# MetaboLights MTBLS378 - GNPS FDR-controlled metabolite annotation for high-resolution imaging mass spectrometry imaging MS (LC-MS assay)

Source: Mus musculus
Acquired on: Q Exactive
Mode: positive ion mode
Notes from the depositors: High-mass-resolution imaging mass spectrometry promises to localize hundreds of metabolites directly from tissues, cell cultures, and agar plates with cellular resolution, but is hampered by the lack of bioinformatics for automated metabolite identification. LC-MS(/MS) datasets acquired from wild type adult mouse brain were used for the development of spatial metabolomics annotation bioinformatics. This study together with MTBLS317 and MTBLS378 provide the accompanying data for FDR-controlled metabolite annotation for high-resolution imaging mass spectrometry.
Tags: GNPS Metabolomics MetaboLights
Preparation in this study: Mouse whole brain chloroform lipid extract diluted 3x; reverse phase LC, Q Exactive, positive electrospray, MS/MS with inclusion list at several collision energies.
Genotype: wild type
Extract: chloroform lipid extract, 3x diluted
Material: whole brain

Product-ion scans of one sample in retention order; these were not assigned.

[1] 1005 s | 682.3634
# DOMINANT, above 60% of base peak
637.306
# MAJOR, 25-60%
525.479; 581.241
# MINOR, 5-25%
184.074; 230.835; 264.269; 277.709; 317.144; 423.418; 502.463; 523.474; 524.477; 665.421; 682.365

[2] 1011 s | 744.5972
# DOMINANT, above 60% of base peak
184.074
# MAJOR, 25-60%
264.269; 355.070; 385.274; 548.532; 566.543
# MINOR, 5-25%
223.065; 239.096; 265.273; 299.062; 362.246; 371.101; 429.089; 546.526; 547.526; 565.542; 603.532; 728.588

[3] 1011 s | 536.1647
# DOMINANT, above 60% of base peak
299.062
# MAJOR, 25-60%
415.037; 503.107
# MINOR, 5-25%
167.056; 281.052; 519.145
# TRACE, below 5%
238.792; 359.030

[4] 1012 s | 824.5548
# DOMINANT, above 60% of base peak
184.074
# MAJOR, 25-60%
264.268; 546.526; 548.532; 566.542; 728.595
# MINOR, 5-25%
71.053; 179.982; 265.272; 547.529; 550.551; 564.535; 565.543; 629.549; 637.515; 671.504; 726.589

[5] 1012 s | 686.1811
# DOMINANT, above 60% of base peak
223.064; 299.062; 355.071; 429.089
# MAJOR, 25-60%
297.083; 371.102
# MINOR, 5-25%
184.074; 281.052; 359.032; 373.079; 415.038; 489.056; 563.072
# TRACE, below 5%
239.095; 431.088

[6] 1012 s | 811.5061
# DOMINANT, above 60% of base peak
184.074; 626.523
# MAJOR, 25-60%
164.008; 670.489
# MINOR, 5-25%
185.077; 186.078; 339.290; 340.293; 625.522; 768.466; 811.502

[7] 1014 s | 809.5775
# DOMINANT, above 60% of base peak
184.074
# MAJOR, 25-60%
185.077
# MINOR, 5-25%
186.078; 809.581

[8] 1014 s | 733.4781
# DOMINANT, above 60% of base peak
576.508; 621.486
# MAJOR, 25-60%
184.074; 733.476
# MINOR, 5-25%
134.982; 185.077; 186.079; 575.507; 599.502

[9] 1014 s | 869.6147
# DOMINANT, above 60% of base peak
184.074; 361.274; 564.535; 726.589
# MAJOR, 25-60%
71.009; 546.524
# MINOR, 5-25%
71.013; 155.011; 203.181; 264.269; 269.226
# TRACE, below 5%
320.777; 503.930; 534.525; 723.623

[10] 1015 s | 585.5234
# DOMINANT, above 60% of base peak
57.071; 71.086; 85.102; 585.525
# MAJOR, 25-60%
57.034
# MINOR, 5-25%
113.133; 214.915; 372.232; 410.910
# TRACE, below 5%
99.118; 104.899; 133.087

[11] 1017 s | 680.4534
# DOMINANT, above 60% of base peak
624.391; 680.452
# MAJOR, 25-60%
551.494; 568.328
# MINOR, 5-25%
512.263; 567.323; 623.387

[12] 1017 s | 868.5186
# DOMINANT, above 60% of base peak
184.074; 868.519
# MINOR, 5-25%
85.077
# TRACE, below 5%
723.557

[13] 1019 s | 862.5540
# DOMINANT, above 60% of base peak
677.552
# MAJOR, 25-60%
184.074
# MINOR, 5-25%
236.030; 339.291; 602.520; 737.549; 804.558
# TRACE, below 5%
585.526

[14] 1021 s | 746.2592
# DOMINANT, above 60% of base peak
184.074
# MAJOR, 25-60%
355.070; 357.069; 429.089; 431.087
# MINOR, 5-25%
185.077; 186.078; 223.064; 299.059; 356.071; 359.029; 360.029; 361.026; 371.102; 372.102; 373.101; 430.089; 447.118

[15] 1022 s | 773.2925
# DOMINANT, above 60% of base peak
184.074
# MINOR, 5-25%
87.092; 185.078; 285.098; 397.221; 632.470
# TRACE, below 5%
267.086; 506.757; 723.504

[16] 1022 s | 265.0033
# DOMINANT, above 60% of base peak
256.003; 265.004
# MAJOR, 25-60%
70.960
# MINOR, 5-25%
241.987
# TRACE, below 5%
74.030; 177.092; 192.173; 237.993; 260.743

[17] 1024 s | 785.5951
# DOMINANT, above 60% of base peak
184.074; 297.097
# MAJOR, 25-60%
185.077; 298.101; 353.160
# MINOR, 5-25%
186.078; 279.087; 280.090; 354.163; 600.506; 645.484

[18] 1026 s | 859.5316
# DOMINANT, above 60% of base peak
184.074; 283.019
# MINOR, 5-25%
185.077; 186.078; 577.519; 599.500; 601.519; 859.520

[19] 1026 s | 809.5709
# DOMINANT, above 60% of base peak
184.074
# MAJOR, 25-60%
185.077
# MINOR, 5-25%
186.078; 264.269; 265.272; 531.533; 549.544; 711.597; 809.580

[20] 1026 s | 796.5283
# DOMINANT, above 60% of base peak
184.074
# MINOR, 5-25%
185.077; 186.078; 361.274; 385.274

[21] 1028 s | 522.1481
# DOMINANT, above 60% of base peak
299.062
# MINOR, 5-25%
149.045; 167.056; 239.096; 281.051; 359.029; 415.038; 503.108

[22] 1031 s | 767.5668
# DOMINANT, above 60% of base peak
578.523
# MAJOR, 25-60%
184.074
# MINOR, 5-25%
577.519

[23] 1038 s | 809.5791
# DOMINANT, above 60% of base peak
184.074
# MAJOR, 25-60%
185.077
# MINOR, 5-25%
186.078; 809.582

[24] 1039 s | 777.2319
# DOMINANT, above 60% of base peak
184.074; 605.541
# MAJOR, 25-60%
167.055; 239.095; 476.004; 604.538
# MINOR, 5-25%
91.058; 149.045; 185.077; 221.085; 240.097; 340.293; 355.071; 360.029; 475.003; 564.082; 603.532; 636.506

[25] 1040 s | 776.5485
# DOMINANT, above 60% of base peak
604.539
# MAJOR, 25-60%
184.074
# MINOR, 5-25%
167.056; 221.084; 239.095; 340.292; 386.275; 387.280; 475.004; 563.071; 577.519; 603.536; 635.505; 732.555
# TRACE, below 5%
265.253; 339.291

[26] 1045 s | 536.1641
# DOMINANT, above 60% of base peak
299.062
# MAJOR, 25-60%
415.037
# MINOR, 5-25%
149.045; 167.056; 223.064; 239.095; 281.051; 359.029; 503.108

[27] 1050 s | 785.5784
# DOMINANT, above 60% of base peak
184.074
# MAJOR, 25-60%
185.077
# MINOR, 5-25%
186.078; 785.580

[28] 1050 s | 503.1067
# DOMINANT, above 60% of base peak
299.062
# MAJOR, 25-60%
167.056; 415.037
# MINOR, 5-25%
91.058; 149.045; 221.084; 239.095; 281.051; 344.976; 359.029; 503.108

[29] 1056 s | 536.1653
# DOMINANT, above 60% of base peak
299.062
# MAJOR, 25-60%
415.037
# MINOR, 5-25%
149.045; 167.056; 239.095; 281.051; 359.028; 503.108
# TRACE, below 5%
223.064; 519.139

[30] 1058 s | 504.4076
# DOMINANT, above 60% of base peak
143.016
# MINOR, 5-25%
50.926; 115.022; 121.075; 161.026; 300.066; 301.184; 329.215; 430.099; 496.071

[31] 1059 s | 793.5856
# DOMINANT, above 60% of base peak
184.074
# MAJOR, 25-60%
185.077; 652.532
# MINOR, 5-25%
104.108; 186.078; 793.586

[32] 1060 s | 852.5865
# DOMINANT, above 60% of base peak
184.074
# MAJOR, 25-60%
574.553; 576.563; 594.573; 756.628
# MINOR, 5-25%
264.270; 265.272; 575.558; 577.518; 592.565; 593.573; 723.588; 754.609
# TRACE, below 5%
564.563; 772.698

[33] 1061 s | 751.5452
# DOMINANT, above 60% of base peak
184.074
# MINOR, 5-25%
185.077; 186.078; 610.527

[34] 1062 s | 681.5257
# DOMINANT, above 60% of base peak
253.071; 552.507
# MINOR, 5-25%
181.051; 209.082
# TRACE, below 5%
235.060

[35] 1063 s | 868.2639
# DOMINANT, above 60% of base peak
184.074
# MAJOR, 25-60%
357.068
# MINOR, 5-25%
237.080; 239.077; 301.061; 355.071; 356.070; 358.068; 359.067; 361.026; 371.102; 373.099; 385.276; 431.088; 432.087; 651.537
# TRACE, below 5%
372.102; 433.080

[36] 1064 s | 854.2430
# DOMINANT, above 60% of base peak
355.070; 357.068
# MAJOR, 25-60%
184.074; 223.064; 299.060; 356.070; 359.028; 371.102; 372.102; 373.101; 429.089; 431.087
# MINOR, 5-25%
297.082; 300.062; 360.029; 361.026; 430.090; 447.119

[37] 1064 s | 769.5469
# DOMINANT, above 60% of base peak
628.529
# MINOR, 5-25%
339.290; 340.293; 341.296; 342.299; 626.523; 627.526

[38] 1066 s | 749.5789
# DOMINANT, above 60% of base peak
184.074
# MINOR, 5-25%
185.077; 186.078; 749.580

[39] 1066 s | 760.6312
# DOMINANT, above 60% of base peak
184.074
# MAJOR, 25-60%
339.289
# MINOR, 5-25%
185.077; 186.078; 313.274; 563.540

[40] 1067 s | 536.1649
# DOMINANT, above 60% of base peak
299.062
# MAJOR, 25-60%
415.037; 503.107
# MINOR, 5-25%
149.045; 167.056; 262.253; 281.051; 359.030

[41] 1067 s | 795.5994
# DOMINANT, above 60% of base peak
184.074
# MAJOR, 25-60%
185.077
# MINOR, 5-25%
186.078; 654.549; 795.601

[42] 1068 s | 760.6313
# DOMINANT, above 60% of base peak
184.074; 578.523
# MINOR, 5-25%
185.077; 339.290; 340.293; 341.296; 565.543; 566.548; 577.520

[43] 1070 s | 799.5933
# DOMINANT, above 60% of base peak
184.074
# MAJOR, 25-60%
185.077
# MINOR, 5-25%
186.078; 262.253; 601.575; 619.586; 799.594
# TRACE, below 5%
263.257

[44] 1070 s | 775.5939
# DOMINANT, above 60% of base peak
184.074
# MAJOR, 25-60%
185.077
# MINOR, 5-25%
186.078; 385.273; 386.278; 775.598

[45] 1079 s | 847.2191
# DOMINANT, above 60% of base peak
184.073
# MAJOR, 25-60%
355.070; 356.070; 371.103
# MINOR, 5-25%
85.077; 223.063; 297.083; 299.061; 360.031; 372.102; 385.275; 429.089; 430.090
# TRACE, below 5%
224.064; 285.009

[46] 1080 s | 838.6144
# DOMINANT, above 60% of base peak
184.074; 653.548
# MAJOR, 25-60%
185.077
# MINOR, 5-25%
186.078; 838.618
# TRACE, below 5%
187.081; 652.538

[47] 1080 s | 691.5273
# DOMINANT, above 60% of base peak
184.074
# MAJOR, 25-60%
577.520
# MINOR, 5-25%
552.507

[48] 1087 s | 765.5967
# DOMINANT, above 60% of base peak
184.074; 186.078
# MAJOR, 25-60%
185.077
# MINOR, 5-25%
187.081; 188.083; 580.536; 765.600

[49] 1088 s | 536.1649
# DOMINANT, above 60% of base peak
299.062
# MAJOR, 25-60%
415.037
# MINOR, 5-25%
149.045; 167.055; 223.063; 239.095; 281.051; 359.028; 503.108
# TRACE, below 5%
221.085

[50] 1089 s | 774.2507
# DOMINANT, above 60% of base peak
355.070; 385.274
# MAJOR, 25-60%
371.101; 429.089
# MINOR, 5-25%
184.073; 198.089; 223.064; 297.083; 299.062; 359.029; 373.082; 390.278; 445.120
# TRACE, below 5%
285.010

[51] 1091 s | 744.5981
# DOMINANT, above 60% of base peak
548.532; 566.542
# MAJOR, 25-60%
184.073; 264.269; 265.272; 547.528
# MINOR, 5-25%
252.269; 266.276; 301.293; 535.526; 536.531; 546.525; 550.548; 564.538; 565.538; 577.517; 703.466; 728.593

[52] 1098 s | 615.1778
# DOMINANT, above 60% of base peak
359.066
# MAJOR, 25-60%
357.068; 358.068; 360.066; 361.065
# MINOR, 5-25%
223.081; 239.095; 241.092; 242.094; 243.090; 301.059; 302.059; 303.057; 356.070; 377.075; 419.033; 421.033; 495.050

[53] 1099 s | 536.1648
# DOMINANT, above 60% of base peak
299.062
# MAJOR, 25-60%
415.037
# MINOR, 5-25%
149.045; 167.055; 239.095; 281.051; 359.029; 503.108
# TRACE, below 5%
70.961; 223.064; 519.140

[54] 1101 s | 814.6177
# DOMINANT, above 60% of base peak
184.074
# MAJOR, 25-60%
185.077
# MINOR, 5-25%
164.008; 186.078; 673.517; 771.494
# TRACE, below 5%
814.624

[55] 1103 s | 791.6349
# DOMINANT, above 60% of base peak
606.554
# MINOR, 5-25%
184.074; 605.551; 651.535
# TRACE, below 5%
185.077

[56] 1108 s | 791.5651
# DOMINANT, above 60% of base peak
606.554
# MAJOR, 25-60%
184.074
# MINOR, 5-25%
164.008; 605.551; 650.520; 748.498
# TRACE, below 5%
185.077

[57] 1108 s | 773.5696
# DOMINANT, above 60% of base peak
264.269; 548.540; 710.593
# MAJOR, 25-60%
184.074; 530.530; 630.544; 632.552
# MINOR, 5-25%
342.310; 343.313; 344.315; 549.543; 604.540; 631.549; 711.598
# TRACE, below 5%
629.536

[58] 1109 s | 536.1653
# DOMINANT, above 60% of base peak
299.062
# MAJOR, 25-60%
415.036
# MINOR, 5-25%
167.056; 238.209; 239.095; 250.058; 281.053; 359.029; 495.380; 503.110
# TRACE, below 5%
64.080; 148.856; 162.134; 266.278

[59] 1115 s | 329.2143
# DOMINANT, above 60% of base peak
143.016
# MAJOR, 25-60%
55.019; 115.022
# MINOR, 5-25%
70.949; 70.953; 73.029; 89.006

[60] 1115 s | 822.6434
# DOMINANT, above 60% of base peak
184.073
# MAJOR, 25-60%
624.572
# MINOR, 5-25%
185.077; 264.269; 642.582; 681.574
